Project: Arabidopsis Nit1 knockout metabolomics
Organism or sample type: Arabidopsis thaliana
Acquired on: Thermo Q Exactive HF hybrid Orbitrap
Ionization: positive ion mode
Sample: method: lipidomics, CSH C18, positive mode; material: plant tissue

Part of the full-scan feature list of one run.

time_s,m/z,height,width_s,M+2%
251,171.149,5.3e5,13,-
251,810.539,1.6e6,4,-
251,934.568,5.6e5,2,-
251,772.547,5.4e5,2,-
252,191.884,3.9e6,3,-
252,749.519,3.8e6,2,18
252,793.559,3.7e6,3,-
252,191.890,2.5e6,3,-
252,787.477,1.9e6,2,-
252,599.505,1.9e6,2,-
252,340.358,1.5e6,2,-
252,788.545,1.5e6,2,-
252,731.511,1.1e6,2,-
252,604.493,9.4e5,2,-
252,146.868,8.0e5,2,-
252,261.221,6.1e5,1,-
252,192.872,5.9e5,2,-
252,765.504,5.4e5,2,-
252,337.274,3.4e6,3,-
252,307.227,2.9e6,3,-
252,146.864,1.1e6,2,-
252,836.626,8.2e5,2,-
252,808.558,7.8e5,2,-
252,366.373,2.1e6,2,-
252,547.472,2.0e6,3,-
253,736.514,2.1e6,3,-
253,781.691,1.4e6,4,-
254,184.073,3.0e6,4,-
254,257.211,2.9e6,3,-
254,439.379,2.6e6,3,-
254,786.589,1.3e6,3,-
254,125.000,1.1e6,3,-
254,457.390,5.7e5,2,-
255,195.888,4.7e5,3,-
255,780.148,1.7e6,3,-
255,214.101,9.5e5,3,-
256,961.588,4.4e6,2,-
256,686.476,3.9e6,3,-
256,239.153,1.6e6,2,-
256,239.161,1.1e6,2,-
256,429.373,5.0e6,2,-
256,799.526,3.4e6,4,-
256,755.545,2.1e6,2,-
256,739.510,1.7e6,2,-
257,451.358,3.7e6,3,-
257,215.088,7.4e5,6,-
257,489.357,1.1e6,2,-
257,353.269,6.5e5,3,-
257,517.389,6.3e5,3,-
258,819.571,3.3e6,4,-
258,153.368,3.2e6,3,-
258,153.372,2.4e6,3,-
258,333.243,2.2e6,3,-
258,839.559,1.9e6,3,-
258,503.374,1.6e6,2,-
258,497.311,1.6e6,2,-
258,153.619,1.2e6,3,-
258,337.274,4.8e6,4,-
258,862.641,2.6e6,3,-
258,792.151,2.4e6,2,-
258,143.369,2.3e6,3,-
258,630.509,2.2e6,3,-
258,261.222,1.9e6,2,-
258,143.373,1.5e6,3,-
258,543.406,1.5e6,3,-
258,160.076,6.9e5,3,-
258,128.062,5.4e5,3,-
259,425.802,3.0e6,3,-
259,190.634,1.6e6,3,-
259,190.629,2.2e6,3,-
259,417.316,9.3e5,3,-
260,821.597,3.3e6,5,-
260,767.485,2.4e6,3,-
260,304.208,8.2e5,2,-
260,556.458,1.4e6,3,-
260,790.563,1.3e6,2,-
261,918.615,1.2e6,4,-
261,143.873,6.9e5,3,-
261,213.136,5.1e5,2,-
261,143.877,5.0e5,2,-
262,416.389,5.1e5,2,-
262,641.515,4.8e6,2,-
262,184.624,3.7e6,2,-
262,184.629,2.4e6,2,-
262,767.548,2.3e6,3,-
262,597.488,2.2e6,2,-
262,774.565,1.8e6,2,-
262,184.874,1.5e6,2,-
262,447.347,1.0e6,3,-
262,184.880,9.8e5,2,-
262,549.488,7.4e5,4,-
262,790.538,6.7e5,4,-
262,752.523,3.5e6,2,-
262,816.517,3.5e6,2,-
262,857.517,8.7e5,4,-
262,862.572,5.6e5,4,-
262,245.658,4.6e5,2,-
263,716.568,3.1e6,3,-
263,341.305,2.1e6,3,-
263,760.487,1.6e6,3,-
263,944.632,1.2e6,4,-
263,445.368,6.3e5,4,-
263,925.532,5.6e5,5,-
263,427.379,5.4e5,3,-
264,702.550,5.4e5,2,-
264,163.133,1.6e6,16,-
264,759.502,7.6e5,3,-
265,438.504,4.4e6,2,-
265,785.518,3.2e6,2,18
265,935.572,2.5e6,2,23
265,601.519,2.0e6,2,4
265,671.466,2.0e6,4,12
265,411.786,1.9e6,4,-
265,930.616,1.8e6,2,26
265,878.577,1.6e6,3,22
265,693.448,1.5e6,5,-
265,949.587,1.5e6,2,22
265,771.502,1.4e6,2,18
265,906.618,1.1e6,2,-
265,702.507,9.1e5,3,-
265,350.255,8.6e5,11,-
265,601.484,8.4e5,3,-
265,861.550,7.8e5,2,-
265,182.631,5.7e5,3,-
265,247.167,4.9e5,11,-
265,854.628,4.7e5,3,-
265,808.591,4.6e5,2,-
265,905.580,2.4e6,2,-
265,599.504,2.0e6,9,-
265,911.572,1.9e6,3,15
265,324.217,1.7e6,10,-
265,300.145,1.1e6,13,-
265,782.498,9.8e5,2,-
265,301.141,9.7e5,7,-
265,728.525,8.4e5,2,-
265,698.485,7.1e5,5,-
265,187.058,5.8e5,12,-
265,769.489,5.4e5,4,-
265,242.121,5.4e5,12,-
265,961.587,5.4e5,3,-
265,338.342,5.2e5,8,-
266,788.546,6.3e5,3,-
266,716.231,4.8e5,2,-
266,156.113,8.7e5,11,-
266,214.074,5.8e5,6,-
266,404.778,4.9e6,3,-
266,150.027,1.7e6,14,-
266,719.463,1.6e6,5,-
266,214.078,1.2e6,14,-
266,214.080,1.2e6,10,-
266,236.074,9.0e5,14,-
266,219.048,6.7e5,15,-
266,233.112,6.5e5,11,-
266,228.105,5.2e5,10,-
267,808.550,4.5e6,3,14
267,141.001,3.8e6,42,4
267,700.492,3.5e6,3,-
267,236.168,1.7e6,14,-
267,214.102,1.3e6,9,-
267,770.580,7.8e5,3,-
267,563.468,1.1e6,3,-
267,217.089,9.2e5,11,-
267,159.031,7.0e5,13,-
267,200.074,7.0e5,12,-
267,160.023,5.4e5,10,-
268,928.556,7.4e5,3,-
268,862.572,4.6e6,2,19
268,762.555,3.0e6,3,-
268,697.482,1.7e6,8,-
268,160.076,1.6e6,3,-
268,923.600,1.6e6,3,26
268,561.488,1.1e6,3,-
268,281.165,5.9e5,11,-
269,531.408,3.0e6,2,3
269,395.331,1.4e6,3,-
269,131.163,1.4e6,10,-
269,750.530,1.2e6,3,-
269,159.011,6.2e5,18,-
269,366.264,8.4e5,11,-
269,188.055,4.7e5,10,-
269,478.390,4.7e5,10,-
269,872.602,2.2e6,3,14
269,585.451,6.1e5,2,-
269,607.435,4.7e5,3,-
270,726.508,2.2e6,4,14
270,906.617,1.5e6,3,22
270,630.511,6.2e5,3,-
270,881.522,7.6e5,2,-
270,698.500,7.0e5,2,-
270,143.873,5.0e5,3,-
271,424.794,1.7e6,3,-
271,970.648,1.1e6,3,-
271,191.133,5.3e5,3,-
271,543.493,5.2e5,3,-
271,191.071,4.6e5,3,-
271,397.347,2.6e6,3,-
271,444.420,1.0e6,2,-
271,734.581,9.5e5,2,-
271,409.383,5.4e5,2,-
271,784.556,4.0e6,2,10
271,861.550,2.1e6,2,-
271,812.581,1.9e6,4,14
271,786.504,1.8e6,3,-
271,938.594,1.1e6,3,-
271,429.373,1.1e6,3,-
271,806.578,9.0e5,2,-
271,406.794,7.1e5,3,-
271,209.081,6.7e5,2,-
271,417.337,6.3e5,2,-
271,816.651,6.3e5,5,-
271,909.500,6.0e5,2,-
271,883.530,5.7e5,3,-
271,258.098,5.3e5,11,-
272,214.099,1.1e6,1,-
272,214.105,5.0e5,9,-
273,563.468,4.9e6,2,-
273,309.242,4.5e6,2,-
273,796.596,3.3e6,3,-
273,192.137,2.9e6,3,-
273,718.539,2.7e6,2,-
273,192.142,1.8e6,3,-
273,192.388,1.4e6,3,-
273,751.536,1.2e6,2,-
273,806.534,1.1e6,3,-
273,192.393,8.8e5,3,-
273,385.346,8.8e5,2,-
273,307.227,7.3e5,2,-
273,774.562,6.8e5,2,-
273,545.455,6.2e5,2,-
273,403.770,1.3e6,3,-
274,750.847,1.4e6,2,-
274,311.259,1.1e6,5,-
275,184.074,4.2e6,5,-
275,189.642,1.5e6,3,-
275,125.000,1.4e6,2,-
275,304.213,1.8e6,7,-
275,756.173,1.6e6,4,-
276,304.209,1.8e6,6,-
276,573.488,3.5e6,3,-
276,233.153,2.2e6,3,-
276,233.405,1.1e6,3,-
276,233.160,1.0e6,5,-
277,782.165,1.1e6,4,-
277,233.411,6.8e5,3,-
277,850.253,2.3e6,3,62
278,804.553,3.8e6,3,-
278,937.586,3.3e6,3,-
278,786.530,2.8e6,3,-
278,589.519,1.2e6,2,-
278,891.564,5.7e5,5,-
278,866.576,4.8e5,2,-
278,963.604,2.2e6,4,-
278,750.565,1.3e6,2,-
278,339.290,8.8e5,4,-
279,570.510,3.9e6,3,-
279,826.595,2.7e6,3,-
279,806.533,2.5e6,3,-
279,599.503,1.2e6,5,-
279,413.802,2.6e6,2,-
279,137.369,9.9e5,3,-
279,198.641,4.7e6,3,-
279,198.647,3.0e6,3,-
279,198.892,2.3e6,3,-
279,777.552,1.8e6,4,-
279,198.898,1.5e6,3,-
279,864.656,9.3e5,2,-
279,153.872,6.7e5,2,-
279,160.023,6.3e5,3,-
280,597.488,4.1e6,3,-
280,184.634,4.6e5,3,-
280,822.611,4.5e6,4,16
280,821.589,2.1e6,4,-
280,743.485,1.4e6,3,-
280,338.278,1.3e6,3,-
280,184.629,6.9e5,2,-
280,815.507,6.6e5,3,-
280,311.259,5.4e5,3,-
281,452.519,8.9e5,3,-
281,214.100,8.2e5,2,-
282,186.135,7.3e5,3,-
282,601.520,6.5e5,2,-
282,536.506,5.2e5,1,-
282,186.140,4.8e5,3,-
282,179.143,4.6e5,3,-
282,781.559,5.3e5,6,-
282,188.055,4.9e5,2,-
282,790.559,4.7e5,2,-
283,573.488,3.3e6,3,-
283,736.491,2.2e6,2,-
283,769.500,1.6e6,2,-
283,864.621,9.8e5,2,-
283,919.559,7.7e5,3,-
283,920.630,7.2e5,2,-
283,681.473,6.9e5,3,-
283,209.081,5.7e5,4,-
283,178.624,3.5e6,3,-
283,178.629,2.3e6,3,-
283,178.874,1.5e6,3,-
283,178.879,9.4e5,3,-
283,191.133,6.5e5,2,-
283,202.143,5.6e5,2,-
283,143.873,5.2e5,3,-
283,728.524,3.8e6,3,14
283,769.560,9.6e5,4,-
284,216.095,9.4e5,14,-
284,801.613,4.7e5,2,-
285,214.074,5.3e5,13,-
285,185.127,2.7e6,3,-
285,185.133,1.8e6,3,-
285,599.503,1.5e6,3,-
285,706.539,1.3e6,3,-
285,185.378,1.2e6,3,-
285,214.101,1.1e6,10,-
285,185.384,7.8e5,3,-
286,569.436,2.0e6,3,-
286,754.539,1.6e6,3,-
286,219.048,7.5e5,15,-
286,860.603,4.8e5,3,-
286,578.521,1.2e6,5,-
286,837.550,1.0e6,3,-
286,643.529,6.9e5,3,-
286,989.618,2.3e6,3,23
286,641.515,2.0e6,3,-
286,854.576,1.6e6,4,14
286,704.523,9.4e5,3,-
286,932.632,8.6e5,4,-
286,882.616,4.7e5,2,-
287,350.255,7.5e5,13,-
287,478.390,7.1e5,8,-
287,937.587,6.9e5,3,-
287,762.505,2.9e6,3,-
287,366.264,9.2e5,16,-
287,461.363,6.2e5,2,-
287,713.496,5.4e5,6,-
287,436.343,4.6e5,10,-
288,903.564,2.0e6,3,23
288,760.595,1.7e6,3,17
288,923.516,1.6e6,2,33
288,909.539,1.6e6,3,40
288,799.534,1.1e6,5,-
288,673.482,1.1e6,4,-
288,395.368,1.0e6,3,-
288,887.570,9.8e5,3,-
288,159.011,6.6e5,12,-
288,324.217,1.8e6,10,-
288,131.163,1.4e6,14,-
288,188.055,5.4e5,10,-
288,824.581,5.3e5,4,-
288,258.098,5.1e5,11,-
288,159.031,8.4e5,13,-
288,156.113,7.8e5,12,-
288,242.121,5.6e5,12,-
288,160.023,5.5e5,11,-
289,787.534,3.9e6,3,14
289,695.464,1.5e6,5,-
289,773.518,1.3e6,3,11
289,604.538,5.2e5,3,-
289,863.565,4.6e5,3,-
289,905.508,3.3e6,3,40
289,236.168,1.8e6,16,-
289,150.027,1.8e6,20,-
289,864.588,1.8e6,3,23
289,301.141,1.2e6,9,-
289,724.490,4.9e5,3,-
289,603.500,4.8e5,3,-
290,700.574,4.6e6,3,12
290,722.555,1.8e6,3,10
290,761.518,4.9e5,2,-
290,883.538,1.6e6,3,-
290,494.567,8.7e5,3,-
290,816.651,7.4e5,8,12
290,755.541,6.9e5,5,-
291,723.519,4.6e6,3,9
291,744.562,2.4e6,3,-
291,749.518,1.3e6,3,-
291,206.090,7.2e5,17,-
291,183.135,6.4e5,6,-
291,919.559,5.6e5,7,-
291,745.500,3.4e6,3,-
291,908.632,1.0e6,4,22
291,192.639,5.4e5,3,-
291,228.105,5.0e5,12,-
292,766.539,3.0e6,3,-
292,792.555,1.7e6,3,-
292,913.588,1.3e6,4,18
292,425.802,2.1e6,3,-
293,951.602,4.7e6,3,16
293,946.647,4.6e6,3,19
293,613.267,2.1e6,3,-
293,891.564,2.0e6,5,20
293,604.495,1.5e6,3,-
293,214.102,1.1e6,9,-
293,187.062,7.9e5,12,-
293,233.112,5.4e5,14,-
293,554.515,4.5e6,3,9
293,885.548,9.3e5,4,-
293,416.365,7.5e5,3,-
293,214.106,4.7e5,9,-
294,880.592,4.0e6,4,16
294,863.566,2.3e6,3,15
